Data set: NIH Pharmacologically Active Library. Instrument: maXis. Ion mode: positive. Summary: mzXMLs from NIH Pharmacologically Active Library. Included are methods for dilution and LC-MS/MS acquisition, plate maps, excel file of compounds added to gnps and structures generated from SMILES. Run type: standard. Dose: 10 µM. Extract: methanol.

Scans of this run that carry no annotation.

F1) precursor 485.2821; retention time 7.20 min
132.034 6
149.127 6
179.189 7
202.033 7
212.977 6
213.100 12
244.065 12
245.071 100
246.072 20
246.766 6
247.070 12
262.072 6
263.083 6
286.093 7
287.191 6
342.008 7
432.312 6
485.281 95

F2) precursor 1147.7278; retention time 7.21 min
191.081 2
222.091 2
245.073 23
246.084 2
247.068 2
308.942 2
340.368 2
437.862 2
451.709 2
484.582 2
485.280 100
486.112 2
486.280 45
487.279 11
488.287 5
685.438 4
686.443 2
687.440 2

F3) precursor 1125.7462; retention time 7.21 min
72.057 5
105.002 4
160.074 4
189.112 4
191.117 10
205.059 4
222.088 4
223.087 10
277.100 22
295.112 4
463.297 100
464.301 34
465.300 18
466.312 9
685.424 6
686.442 7
743.540 4
820.719 4

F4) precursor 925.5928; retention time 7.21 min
191.119 5
261.103 4
277.101 5
295.108 3
299.925 3
321.925 5
342.919 4
453.951 4
454.953 3
463.297 20
464.300 4
565.959 8
677.965 13
686.474 3
789.981 12
922.012 100
923.009 39
924.013 11

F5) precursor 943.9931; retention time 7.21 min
108.882 36
158.096 41
226.955 35
245.072 63
251.115 34
280.145 36
282.181 44
283.222 36
285.151 36
301.211 38
463.303 86
471.321 37
485.281 100
486.293 56
604.773 36
628.674 55
685.425 71
822.938 36

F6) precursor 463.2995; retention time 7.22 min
105.001 26
141.024 21
146.061 24
148.077 21
160.077 18
176.095 14
189.104 25
190.107 15
191.120 100
192.075 11
192.120 15
194.061 12
222.083 50
223.089 30
277.100 66
278.099 23
295.116 22
463.298 14

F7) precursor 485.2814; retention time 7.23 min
131.089 29
156.927 21
210.975 22
212.092 28
222.112 24
225.264 22
230.163 20
238.095 23
244.064 21
245.069 100
246.072 42
248.868 25
263.072 21
311.817 20
327.188 22
359.107 20
483.365 23
485.282 56

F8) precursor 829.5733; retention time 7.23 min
171.097 13
244.137 13
260.129 13
347.785 13
550.384 13
593.421 16
685.457 17
715.437 21
716.437 29
716.669 13
717.435 19
718.450 25
727.499 18
754.478 21
755.502 100
756.502 63
757.517 17
829.570 28

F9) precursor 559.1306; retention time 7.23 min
133.950 23
140.046 22
164.113 21
207.039 29
208.033 23
225.049 25
226.039 24
256.174 23
262.059 26
282.048 30
293.237 24
298.254 23
357.077 29
367.201 24
392.658 23
451.388 24
515.804 39
559.134 100

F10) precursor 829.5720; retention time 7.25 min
525.331 17
685.438 17
686.441 19
687.446 25
715.453 16
716.449 18
717.439 26
718.449 20
727.513 17
739.472 19
754.484 26
755.500 100
755.576 17
756.512 71
757.505 29
811.568 16
812.551 16
829.566 46

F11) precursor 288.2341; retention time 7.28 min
166.079 7
174.085 9
188.118 6
203.168 8
213.122 8
216.139 10
217.144 6
230.153 8
242.158 6
245.178 14
251.714 6
258.184 28
259.185 8
272.200 48
273.206 26
274.215 7
286.219 6
288.233 100

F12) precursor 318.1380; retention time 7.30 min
51.066 11
76.878 9
106.879 7
114.010 29
114.869 7
116.007 13
116.068 9
123.075 8
129.071 7
132.091 9
133.100 17
134.107 8
141.022 100
142.026 16
143.017 26
146.074 7
161.096 33
178.121 11

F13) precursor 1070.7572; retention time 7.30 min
137.091 9
178.120 11
192.139 7
220.170 9
221.175 26
222.179 8
236.165 12
250.179 40
266.174 24
358.315 11
360.319 7
362.300 8
364.312 8
408.305 9
410.310 7
685.434 100
686.435 40
687.445 16

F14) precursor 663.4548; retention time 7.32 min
251.047 4
307.109 4
327.078 22
328.083 4
383.140 44
384.143 9
439.203 66
440.204 14
441.207 4
495.265 100
496.269 43
497.276 5
551.327 60
552.330 21
553.334 4
607.388 13
608.390 12
661.447 5

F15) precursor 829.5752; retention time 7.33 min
244.125 7
261.135 8
435.309 8
715.434 18
716.431 18
717.442 9
718.453 8
726.489 21
727.505 13
732.532 7
739.471 10
754.485 20
755.499 100
756.500 58
757.490 19
758.489 8
773.521 10
811.554 8

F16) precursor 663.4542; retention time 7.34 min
251.048 9
307.111 13
327.078 35
328.083 11
363.170 6
383.141 64
384.146 19
439.204 85
440.205 22
441.203 6
495.264 100
496.268 37
497.272 8
551.327 48
552.331 23
607.390 12
608.391 7
663.450 5

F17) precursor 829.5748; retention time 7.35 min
173.095 44
220.005 35
245.136 32
440.231 32
470.323 32
686.440 45
694.980 40
715.431 45
716.421 40
717.516 34
718.461 41
737.599 35
754.471 44
755.498 100
756.499 96
757.524 37
758.514 36
827.232 32

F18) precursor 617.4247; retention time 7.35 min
133.102 24
156.954 38
163.110 34
191.147 29
193.094 28
206.149 27
218.017 25
242.197 32
252.138 26
301.080 34
375.697 26
471.308 28
473.288 24
485.245 34
559.428 38
596.398 27
614.379 28
617.425 100

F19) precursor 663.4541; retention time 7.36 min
147.117 6
251.050 8
307.109 4
327.078 34
328.082 11
363.172 4
383.140 62
384.147 18
439.203 76
440.206 24
441.211 7
495.264 100
496.269 29
551.328 30
552.331 18
553.335 4
607.388 13
608.394 8

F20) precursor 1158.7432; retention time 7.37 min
372.733 2
494.343 3
495.256 4
496.295 100
496.455 3
497.297 29
498.301 6
523.372 2
552.328 2
663.452 3
664.462 3
685.434 65
686.440 35
687.439 7
688.449 2

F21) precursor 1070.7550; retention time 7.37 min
160.137 7
206.158 5
220.114 5
220.164 9
221.175 15
234.016 5
236.165 7
250.177 28
252.189 5
266.173 12
275.181 5
362.317 11
566.255 5
643.896 5
685.435 100
686.437 51
687.443 19
727.467 5

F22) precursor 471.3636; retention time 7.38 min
147.115 33
148.116 20
184.889 14
198.113 16
199.143 17
200.079 15
229.121 21
250.064 82
250.100 15
251.061 21
278.130 14
287.148 16
301.173 15
306.125 67
314.166 15
331.128 15
340.277 20
362.188 100

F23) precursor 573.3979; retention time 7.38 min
56.070 15
102.128 17
135.028 20
158.113 17
227.189 15
251.143 17
265.113 16
271.115 19
305.214 17
362.877 16
364.279 15
465.171 16
469.262 16
477.903 15
497.296 17
512.397 15
571.358 15
573.399 100

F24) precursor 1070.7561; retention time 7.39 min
108.034 12
179.128 12
202.091 12
206.151 12
220.159 11
221.176 22
243.932 11
250.180 39
302.141 11
347.114 11
358.291 11
394.288 11
497.225 13
550.253 12
670.034 11
685.433 100
686.436 91
687.417 15

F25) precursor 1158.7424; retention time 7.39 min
201.020 13
226.948 16
241.179 11
247.176 13
339.348 13
495.394 13
496.294 50
496.382 11
497.295 28
497.367 11
498.289 32
498.358 10
499.309 13
518.257 12
525.783 12
685.052 10
685.435 100
686.432 36

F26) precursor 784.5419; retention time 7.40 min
85.987 13
106.062 29
122.097 100
123.094 42
124.087 20
240.917 14
247.176 12
371.295 15
383.146 11
447.287 13
452.307 17
483.331 12
495.258 16
496.267 12
607.387 21
685.432 17
686.448 26
699.452 12

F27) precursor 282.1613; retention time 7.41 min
92.044 19
105.047 25
107.047 30
107.061 18
119.083 16
120.056 22
121.059 16
123.083 16
124.089 15
142.816 18
147.083 17
154.067 15
163.115 47
171.105 21
182.083 17
184.076 17
226.098 100
282.161 46

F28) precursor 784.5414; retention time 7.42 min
107.074 19
119.059 8
122.097 100
123.097 24
124.086 25
329.232 7
383.135 7
411.210 8
439.197 8
452.304 12
452.812 13
495.261 7
550.188 7
551.337 10
677.436 8
685.435 13
686.433 10
746.409 7

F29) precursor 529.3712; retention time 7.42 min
208.122 12
220.882 12
241.105 15
245.991 12
249.144 12
277.162 12
331.207 14
365.136 13
370.197 19
440.210 15
477.394 12
489.295 14
522.397 11
523.831 16
526.536 12
527.354 13
527.793 13
529.364 100

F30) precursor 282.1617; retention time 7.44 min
105.047 15
106.053 24
107.049 37
115.054 15
119.086 27
120.055 33
123.081 30
135.115 25
154.066 32
168.086 17
180.081 17
181.087 17
183.069 59
198.090 16
208.081 16
226.100 100
266.157 16
282.161 87

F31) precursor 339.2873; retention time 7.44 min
100.957 43
107.085 60
120.060 60
128.103 64
129.066 64
149.132 73
156.175 53
162.125 44
184.105 51
185.990 71
188.998 59
198.130 49
212.147 100
226.179 66
242.204 73
280.172 46
313.147 47
314.183 47

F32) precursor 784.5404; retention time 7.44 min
80.908 5
122.098 100
122.129 5
123.098 19
124.087 11
361.203 5
383.144 9
439.200 6
440.216 7
457.093 5
495.267 11
496.269 6
607.384 7
663.453 8
664.466 5
685.431 16
686.452 7
690.318 6

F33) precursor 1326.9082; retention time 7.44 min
439.207 11
495.263 77
496.263 33
497.265 16
551.329 83
552.334 43
553.335 20
607.388 100
608.388 34
609.383 12
661.407 12
662.426 10
663.450 98
664.453 51
665.464 16
666.441 8
685.409 8
686.436 13

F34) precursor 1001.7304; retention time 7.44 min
105.068 3
125.006 3
130.991 3
339.287 100
340.291 18
341.298 8
495.266 4
496.257 5
496.286 4
551.329 5
552.370 3
607.391 6
608.375 4
663.423 6
664.455 3
685.430 22
686.437 13
687.431 4

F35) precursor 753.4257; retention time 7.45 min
78.938 22
94.064 56
339.282 22
348.138 21
369.194 22
439.213 27
530.934 27
582.372 27
607.378 23
662.432 29
685.440 86
686.445 100
687.457 45
691.940 26
703.437 21
721.456 21
747.410 21
750.516 30

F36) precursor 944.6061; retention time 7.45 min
175.030 22
210.085 22
282.157 100
283.162 25
285.217 30
286.217 32
355.147 25
439.191 39
483.996 22
495.270 83
551.321 33
552.331 31
553.327 35
607.388 60
608.359 38
685.443 33
686.440 32
942.616 22

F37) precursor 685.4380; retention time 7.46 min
497.271 1
685.436 100

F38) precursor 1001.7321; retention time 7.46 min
81.051 4
185.984 3
304.244 3
337.110 4
339.287 100
340.292 27
341.294 8
439.199 3
495.265 10
496.267 5
551.331 5
607.390 9
608.406 3
663.451 4
664.456 4
685.438 28
686.434 8
687.444 5

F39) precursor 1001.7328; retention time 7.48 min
75.091 3
338.026 3
339.286 100
340.290 28
341.272 5
341.296 9
342.303 6
412.879 3
495.266 12
496.270 4
551.325 8
607.397 8
607.468 3
608.397 5
663.451 6
685.433 20
686.431 11
687.438 6

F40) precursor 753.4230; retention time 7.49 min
94.064 33
115.075 16
173.195 17
193.053 17
237.233 17
281.189 21
495.124 18
495.264 16
533.299 15
663.445 25
685.441 100
686.441 62
687.459 17
749.521 29
750.171 16
750.526 28
750.998 19
751.557 26

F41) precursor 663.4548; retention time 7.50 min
251.049 6
307.107 7
327.078 34
328.080 5
383.140 62
384.145 16
385.149 5
439.203 78
440.206 26
441.208 5
495.266 100
496.268 34
497.272 8
551.327 43
552.328 20
553.333 5
607.388 14
608.392 6

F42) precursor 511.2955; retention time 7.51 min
108.944 27
121.063 23
146.093 25
164.105 27
166.994 25
174.094 24
195.016 36
225.133 27
230.166 26
275.112 60
285.101 32
349.223 26
389.014 25
467.345 24
469.343 25
479.736 23
508.351 25
511.302 100

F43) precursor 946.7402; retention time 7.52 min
284.238 25
285.194 36
286.212 34
287.229 22
307.138 23
364.181 25
439.208 45
440.205 33
495.266 67
496.268 54
551.329 100
552.324 39
607.395 71
608.393 25
663.459 41
666.440 25
685.440 28
686.457 25

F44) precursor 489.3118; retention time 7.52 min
121.066 38
132.132 44
141.009 32
159.845 32
163.115 35
213.131 38
235.040 35
236.054 32
251.049 60
265.060 100
298.234 32
307.115 41
321.126 74
327.145 34
363.177 48
364.183 35
377.185 38
487.355 32

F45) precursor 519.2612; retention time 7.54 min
97.958 7
121.105 8
132.089 7
147.107 6
172.114 6
230.117 8
251.047 6
307.112 13
308.110 7
360.667 7
363.154 12
365.156 7
390.338 7
447.161 7
479.263 13
516.391 6
517.361 10
519.261 100

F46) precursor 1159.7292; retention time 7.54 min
226.956 2
257.303 3
441.212 3
473.973 3
493.405 2
494.402 2
495.260 3
497.279 29
497.357 3
498.285 6
498.365 3
499.221 2
519.288 4
559.875 3
685.434 100
686.433 35
687.159 4
687.443 7

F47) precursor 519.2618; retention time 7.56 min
123.117 19
200.967 8
218.184 9
251.045 8
289.093 8
297.052 8
307.106 12
363.167 12
363.199 11
403.170 8
478.930 8
479.267 55
480.269 24
481.341 9
503.241 13
517.279 8
517.378 22
519.259 100

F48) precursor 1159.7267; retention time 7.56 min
307.219 3
392.354 3
439.204 3
441.208 5
495.265 4
496.367 4
497.280 35
497.375 5
498.282 13
499.052 3
499.277 5
499.391 6
500.404 3
519.274 5
685.433 100
686.434 48
687.442 9
688.448 7

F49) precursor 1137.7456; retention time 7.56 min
401.219 10
439.202 14
457.284 15
479.269 100
480.268 20
495.262 47
496.268 27
551.329 63
552.329 32
553.329 10
607.388 50
608.397 14
663.453 56
664.451 28
665.466 10
685.435 73
686.439 33
687.439 13

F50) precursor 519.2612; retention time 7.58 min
251.051 8
278.090 8
286.133 10
290.096 10
293.223 8
301.290 8
307.114 15
344.087 9
394.185 8
414.652 9
479.263 46
479.323 10
480.277 8
498.353 9
504.239 8
517.378 16
517.440 11
519.260 100

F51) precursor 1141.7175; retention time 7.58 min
479.267 100
480.270 48
481.276 8
481.359 10
481.429 8
495.265 46
496.262 21
551.327 27
552.327 21
553.330 12
607.386 40
608.385 34
663.455 39
664.451 28
665.454 11
685.434 84
686.439 36
687.431 20

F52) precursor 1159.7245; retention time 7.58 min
226.952 3
329.174 3
441.212 6
494.364 3
495.261 4
497.278 27
497.382 3
498.282 15
500.425 4
503.426 3
515.899 3
532.338 3
663.449 3
685.434 100
686.438 42
687.439 14
703.464 3
937.258 3

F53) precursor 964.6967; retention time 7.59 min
142.837 3
245.080 3
296.912 3
299.212 4
300.224 3
301.139 3
302.127 3
302.248 100
303.176 4
303.248 17
304.256 4
304.301 11
306.247 4
363.180 3
495.262 3
685.422 21
686.429 4
945.642 3

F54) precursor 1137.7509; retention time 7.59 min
185.938 13
419.224 15
439.204 15
479.265 40
479.322 12
495.266 100
496.273 55
551.325 90
552.336 43
607.388 92
608.389 46
609.387 19
663.286 17
663.452 100
664.458 45
665.462 22
685.437 52
686.435 13

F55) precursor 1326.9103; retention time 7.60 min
327.075 3
439.203 22
440.208 8
441.216 3
495.265 85
496.266 28
497.259 5
498.256 3
551.328 100
552.330 33
553.327 6
607.389 94
608.394 29
609.399 10
663.451 88
664.456 41
665.455 10
666.463 3

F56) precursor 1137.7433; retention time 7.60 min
246.253 13
307.109 13
439.206 16
440.208 19
472.366 16
473.382 34
495.268 76
496.267 31
497.259 14
551.332 99
552.334 24
607.383 80
608.398 38
663.450 100
664.462 49
665.451 22
685.436 18
686.436 21

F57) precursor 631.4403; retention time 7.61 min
151.152 18
210.036 15
283.034 12
307.192 13
356.059 14
366.313 11
377.249 11
442.908 13
450.686 11
470.409 11
496.267 12
559.654 14
562.364 12
585.415 18
628.484 13
629.368 12
629.433 14
631.435 100

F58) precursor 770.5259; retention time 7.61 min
108.081 100
109.079 38
119.085 15
164.991 15
219.163 14
263.023 12
339.286 11
495.264 12
497.331 14
541.210 14
598.207 12
648.292 15
663.452 12
665.317 13
685.433 33
686.426 25
750.492 19
768.725 13

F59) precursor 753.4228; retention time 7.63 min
94.066 36
290.208 15
333.813 15
419.257 15
439.194 18
533.298 15
648.431 19
685.431 100
685.609 14
686.432 83
687.432 27
687.440 33
691.882 15
693.915 16
700.447 21
722.370 14
750.508 26
751.006 14

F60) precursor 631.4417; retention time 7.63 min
201.142 54
226.035 53
281.069 33
333.275 61
343.253 42
412.390 34
457.812 39
503.132 34
519.256 71
520.251 42
532.549 32
546.148 31
589.434 35
591.446 38
601.210 31
603.422 31
629.413 36
631.437 100
